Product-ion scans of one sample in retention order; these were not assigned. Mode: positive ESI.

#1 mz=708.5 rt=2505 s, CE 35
{"msms": [[317.4,30],[335.4,16],[521.7,16],[539.5,15],[559.7,11],[577.7,19],[578.6,11],[595.5,1000],[596.5,346],[597.5,272],[613.6,14],[675.6,10],[689.3,16],[690.3,10]]}

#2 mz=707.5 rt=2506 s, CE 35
{"msms": [[315.3,12],[317.4,49],[577.5,14],[595.4,1000],[596.5,219],[689.5,11]]}

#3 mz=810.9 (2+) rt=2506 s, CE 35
{"msms": [[666.2,245],[680.1,1000],[681.1,247],[722.7,253],[727.6,113],[736.4,881],[737.1,899],[738.1,117],[788.2,271],[793.8,113],[1065.6,172],[1164.6,367],[1165.6,152],[1221.6,179]]}

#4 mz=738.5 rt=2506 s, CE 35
{"msms": [[595.5,103],[596.5,65],[597.5,1000],[598.5,351],[624.7,18],[625.5,13],[720.7,13]]}

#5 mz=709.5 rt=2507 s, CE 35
{"msms": [[317.3,45],[318.5,16],[319.4,17],[521.5,16],[522.7,18],[559.5,20],[577.4,28],[595.5,1000],[596.5,837],[597.5,971],[598.6,187],[613.6,22],[689.6,22],[690.8,21]]}

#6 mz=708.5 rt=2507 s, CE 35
{"msms": [[315.4,14],[317.3,36],[335.4,11],[521.7,12],[559.6,15],[577.7,19],[595.5,1000],[596.6,380],[597.6,307],[613.6,16],[689.5,13],[691.4,10]]}

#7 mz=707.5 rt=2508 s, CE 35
{"msms": [[317.4,32],[539.5,15],[559.6,18],[577.5,12],[595.5,1000],[596.6,161],[689.5,14]]}

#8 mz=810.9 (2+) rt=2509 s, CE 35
{"msms": [[665.8,140],[666.6,128],[680.1,640],[681.1,127],[722.7,140],[736.7,1000],[737.7,210],[788.2,135],[793.6,98],[1065.5,71],[1164.5,170],[1165.5,109],[1221.6,88],[1222.7,64]]}

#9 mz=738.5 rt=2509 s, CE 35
{"msms": [[595.4,124],[597.5,1000],[598.6,311],[627.5,18]]}

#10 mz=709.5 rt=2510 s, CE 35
{"msms": [[317.5,55],[318.3,23],[521.6,16],[539.5,21],[577.7,21],[579.7,15],[595.5,1000],[596.5,799],[597.5,855],[598.5,192],[613.5,22],[689.5,25],[690.3,15],[691.4,23]]}

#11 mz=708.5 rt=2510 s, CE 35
{"msms": [[317.3,37],[318.3,16],[335.5,23],[521.5,14],[539.7,14],[559.6,13],[577.5,18],[595.5,1000],[596.5,451],[597.6,258],[613.6,18],[689.6,18]]}

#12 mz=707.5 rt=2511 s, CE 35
{"msms": [[317.4,33],[521.5,23],[539.7,12],[559.6,11],[577.5,18],[595.5,1000],[596.6,194],[613.6,13],[688.6,10]]}

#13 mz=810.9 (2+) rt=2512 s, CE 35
{"msms": [[665.8,95],[666.6,131],[680.1,745],[681.0,105],[722.6,179],[736.6,1000],[737.6,262],[788.1,177],[793.3,80],[1065.5,87],[1164.6,203],[1165.6,136],[1221.6,100],[1222.7,70]]}

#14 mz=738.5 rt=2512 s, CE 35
{"msms": [[317.2,18],[478.3,14],[595.5,121],[596.8,179],[597.5,1000],[598.5,420],[625.7,15],[694.8,11],[707.4,14],[720.6,12]]}

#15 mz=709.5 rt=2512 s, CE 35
{"msms": [[317.4,69],[318.4,18],[333.3,12],[497.4,13],[521.6,30],[522.4,12],[562.6,14],[577.5,30],[595.5,1000],[596.5,769],[597.5,907],[598.6,228],[613.5,30],[691.5,22]]}

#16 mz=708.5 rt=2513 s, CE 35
{"msms": [[317.4,31],[335.3,11],[337.4,11],[521.6,13],[539.5,11],[577.6,18],[595.5,1000],[596.5,355],[597.6,247],[689.4,11]]}

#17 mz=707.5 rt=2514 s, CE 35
{"msms": [[317.4,34],[335.4,26],[485.5,10],[521.3,16],[539.6,14],[577.6,11],[595.5,1000],[596.5,241],[613.6,18],[614.6,13]]}

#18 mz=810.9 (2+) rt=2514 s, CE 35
{"msms": [[666.1,169],[667.1,72],[679.9,369],[680.6,339],[722.6,170],[736.7,1000],[737.5,160],[788.2,182],[789.2,70],[1065.6,74],[1066.6,64],[1164.6,173],[1165.6,107],[1221.6,74]]}

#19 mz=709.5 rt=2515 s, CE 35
{"msms": [[317.4,33],[521.7,17],[539.6,22],[559.7,23],[560.5,16],[577.5,27],[578.6,27],[595.5,1000],[596.5,781],[597.5,985],[598.5,185],[613.6,19],[689.2,34],[690.2,24]]}

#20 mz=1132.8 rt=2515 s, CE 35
{"msms": [[665.4,29],[1043.6,37],[1083.8,19],[1101.5,1000],[1102.5,33]]}

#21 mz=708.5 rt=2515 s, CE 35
{"msms": [[299.4,13],[315.5,14],[317.4,48],[335.5,13],[503.6,13],[521.4,19],[577.4,12],[579.4,14],[595.5,1000],[596.5,395],[597.5,270],[613.6,11],[689.4,10]]}

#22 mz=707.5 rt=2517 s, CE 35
{"msms": [[315.3,15],[317.4,48],[335.4,24],[559.4,13],[577.4,27],[595.5,1000],[596.6,208],[613.5,10],[689.4,11]]}

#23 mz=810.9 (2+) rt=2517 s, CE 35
{"msms": [[666.1,276],[680.1,1000],[681.1,198],[722.6,219],[727.9,138],[736.4,957],[737.1,882],[738.1,109],[788.2,325],[793.3,90],[1065.5,123],[1164.6,308],[1165.7,163],[1221.6,130]]}

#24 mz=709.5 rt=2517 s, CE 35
{"msms": [[315.2,15],[317.4,46],[318.5,26],[335.3,23],[487.5,28],[577.5,41],[578.6,16],[579.6,26],[595.5,1000],[596.5,827],[597.5,961],[598.5,246],[689.5,17],[690.8,31]]}

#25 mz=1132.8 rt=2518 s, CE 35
{"msms": [[665.4,44],[892.6,19],[1043.5,47],[1083.6,31],[1101.5,1000],[1102.5,28]]}

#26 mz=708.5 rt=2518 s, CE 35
{"msms": [[317.3,60],[539.7,10],[577.5,11],[578.4,11],[595.5,1000],[596.5,338],[597.6,260],[689.2,18]]}

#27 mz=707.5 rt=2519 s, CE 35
{"msms": [[317.4,46],[521.4,11],[559.5,11],[577.6,14],[595.5,1000],[596.5,211],[613.6,19],[614.5,14],[689.5,20]]}

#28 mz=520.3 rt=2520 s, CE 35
{"msms": [[184.2,592],[185.2,31],[502.4,1000],[503.4,289]]}

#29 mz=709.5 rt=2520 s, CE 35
{"msms": [[299.1,18],[317.4,38],[318.4,20],[539.5,14],[559.2,13],[577.8,22],[578.7,14],[579.7,22],[595.5,938],[596.5,923],[597.5,1000],[598.5,198],[613.6,29],[689.7,26]]}

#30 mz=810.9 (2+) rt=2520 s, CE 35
{"msms": [[666.0,209],[680.1,611],[681.1,148],[722.7,130],[727.9,74],[736.6,1000],[737.5,232],[788.2,120],[793.6,61],[1065.6,112],[1164.7,171],[1165.7,85],[1221.6,89],[1222.7,69]]}

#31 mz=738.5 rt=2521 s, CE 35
{"msms": [[317.4,23],[469.4,10],[595.4,210],[596.6,230],[597.5,1000],[598.6,351],[625.7,11],[627.5,28],[707.7,11]]}

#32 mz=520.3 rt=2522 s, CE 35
{"msms": [[184.1,510],[185.2,22],[258.2,13],[502.4,1000],[503.5,285]]}

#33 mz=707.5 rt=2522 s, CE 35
{"msms": [[317.3,43],[335.5,11],[337.4,18],[521.6,16],[577.0,11],[577.7,25],[595.5,1000],[596.5,228],[613.6,15],[689.5,21]]}

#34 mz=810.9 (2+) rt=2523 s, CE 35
{"msms": [[666.1,204],[680.1,618],[681.1,137],[722.7,165],[736.7,1000],[737.4,152],[788.1,181],[789.1,76],[793.6,80],[1065.6,88],[1164.5,203],[1165.6,121],[1221.6,95],[1222.6,72]]}

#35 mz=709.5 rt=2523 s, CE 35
{"msms": [[317.3,42],[318.4,15],[386.6,17],[521.6,16],[561.5,22],[577.6,20],[578.6,15],[579.5,16],[595.5,995],[596.5,908],[597.5,1000],[598.7,160],[611.4,16],[691.6,20]]}

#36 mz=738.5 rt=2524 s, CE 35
{"msms": [[304.4,10],[595.5,223],[597.3,1000],[598.6,333],[624.6,16],[625.5,13],[719.6,13]]}

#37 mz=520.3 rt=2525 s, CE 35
{"msms": [[184.1,470],[185.2,23],[502.4,1000],[503.4,259]]}

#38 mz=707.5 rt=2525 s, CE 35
{"msms": [[261.4,11],[315.3,13],[317.3,28],[485.4,10],[503.5,10],[521.6,16],[539.5,12],[559.4,13],[560.7,11],[577.7,19],[595.4,1000],[596.5,223],[613.7,11]]}

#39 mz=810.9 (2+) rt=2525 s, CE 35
{"msms": [[666.1,183],[679.8,334],[680.5,307],[722.6,157],[727.9,75],[736.7,1000],[737.6,217],[788.2,178],[793.3,85],[1065.5,81],[1164.6,161],[1165.6,120],[1221.6,91],[1222.6,70]]}

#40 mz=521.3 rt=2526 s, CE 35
{"msms": [[184.2,431],[185.2,27],[502.4,1000],[503.4,280],[504.4,39]]}

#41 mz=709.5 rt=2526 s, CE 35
{"msms": [[317.4,36],[318.5,23],[503.5,18],[521.6,21],[559.4,15],[560.6,15],[561.4,17],[577.6,18],[579.6,26],[595.5,919],[596.5,723],[597.5,1000],[598.5,223],[613.7,26]]}

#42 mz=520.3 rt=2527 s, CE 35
{"msms": [[184.2,416],[185.2,12],[258.3,11],[502.4,1000],[503.5,287]]}

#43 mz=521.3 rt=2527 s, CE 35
{"msms": [[184.1,407],[185.2,19],[502.4,1000],[503.4,282],[504.5,42]]}

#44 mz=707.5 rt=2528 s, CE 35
{"msms": [[317.4,39],[335.3,14],[521.5,16],[577.7,14],[595.5,1000],[596.5,191]]}

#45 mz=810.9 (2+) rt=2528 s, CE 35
{"msms": [[666.1,240],[680.1,1000],[681.1,176],[722.4,135],[723.1,181],[736.3,932],[737.0,820],[738.0,91],[788.2,262],[1065.6,169],[1164.6,351],[1165.7,193],[1221.6,91],[1222.7,85]]}

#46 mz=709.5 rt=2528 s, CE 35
{"msms": [[317.5,56],[417.4,20],[522.9,23],[539.4,26],[542.6,19],[577.6,43],[578.6,18],[595.5,972],[596.5,869],[597.5,1000],[598.5,336],[613.5,19],[675.8,18],[689.7,24]]}

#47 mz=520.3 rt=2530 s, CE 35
{"msms": [[184.1,444],[185.2,13],[502.4,1000],[503.4,256]]}

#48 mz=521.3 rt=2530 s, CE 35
{"msms": [[184.1,463],[185.1,20],[502.4,1000],[503.4,297],[504.4,40]]}

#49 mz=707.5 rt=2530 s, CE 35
{"msms": [[317.4,42],[521.4,14],[539.5,17],[559.4,11],[577.6,22],[595.5,1000],[596.4,204],[689.4,19]]}

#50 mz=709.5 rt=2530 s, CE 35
{"msms": [[317.4,42],[318.3,21],[335.3,18],[521.5,18],[561.4,21],[577.5,27],[579.5,25],[595.6,1000],[596.6,867],[597.6,963],[598.5,246],[613.7,27],[690.3,19],[691.4,22]]}

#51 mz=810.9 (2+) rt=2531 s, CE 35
{"msms": [[665.8,74],[666.6,95],[680.1,606],[681.1,97],[722.7,145],[728.1,72],[736.6,1000],[737.7,144],[788.5,112],[793.1,74],[1065.6,70],[1164.6,165],[1165.6,106],[1221.6,70]]}

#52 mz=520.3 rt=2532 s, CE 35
{"msms": [[184.1,464],[185.1,16],[502.4,1000],[503.4,271]]}

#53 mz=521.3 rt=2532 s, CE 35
{"msms": [[184.2,353],[185.2,22],[502.4,1000],[503.4,246],[504.3,33]]}

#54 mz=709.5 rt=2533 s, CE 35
{"msms": [[317.4,34],[318.5,19],[503.4,29],[521.5,28],[577.6,15],[579.5,17],[595.5,1000],[596.5,742],[597.5,994],[598.6,208],[613.6,35],[675.4,18],[689.5,37],[691.4,14]]}

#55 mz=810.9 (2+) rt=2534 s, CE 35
{"msms": [[666.1,168],[679.8,339],[680.4,253],[681.1,111],[722.6,204],[736.6,1000],[737.6,198],[788.6,112],[793.2,64],[1065.6,92],[1066.5,56],[1164.7,173],[1165.6,122],[1221.5,70]]}

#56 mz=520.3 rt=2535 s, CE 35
{"msms": [[184.2,445],[185.2,26],[502.4,1000],[503.4,311]]}

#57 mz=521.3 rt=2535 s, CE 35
{"msms": [[184.1,398],[185.2,23],[502.4,1000],[503.4,295],[504.4,29]]}

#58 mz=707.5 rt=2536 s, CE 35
{"msms": [[315.4,14],[317.4,23],[335.3,15],[521.6,11],[577.5,10],[595.5,1000],[596.5,196],[613.6,21]]}

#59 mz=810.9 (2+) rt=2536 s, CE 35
{"msms": [[666.1,257],[679.9,527],[680.6,484],[722.6,216],[727.7,83],[736.4,1000],[737.1,972],[788.2,182],[793.5,93],[1065.6,144],[1066.6,88],[1164.6,293],[1165.6,156],[1221.6,171]]}

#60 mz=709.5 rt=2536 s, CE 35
{"msms": [[315.5,22],[317.3,65],[319.3,19],[335.4,24],[487.4,21],[521.4,25],[559.7,24],[595.5,1000],[596.5,923],[597.5,990],[598.6,241],[613.7,21],[689.5,22],[691.4,20]]}

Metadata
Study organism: Glycine max
Acquired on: LTQ-FT (Thermo Fisher Scientific)
Run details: organism: Glycine max; cultivar: Kamogawashichiri; tissue: green seed
Title: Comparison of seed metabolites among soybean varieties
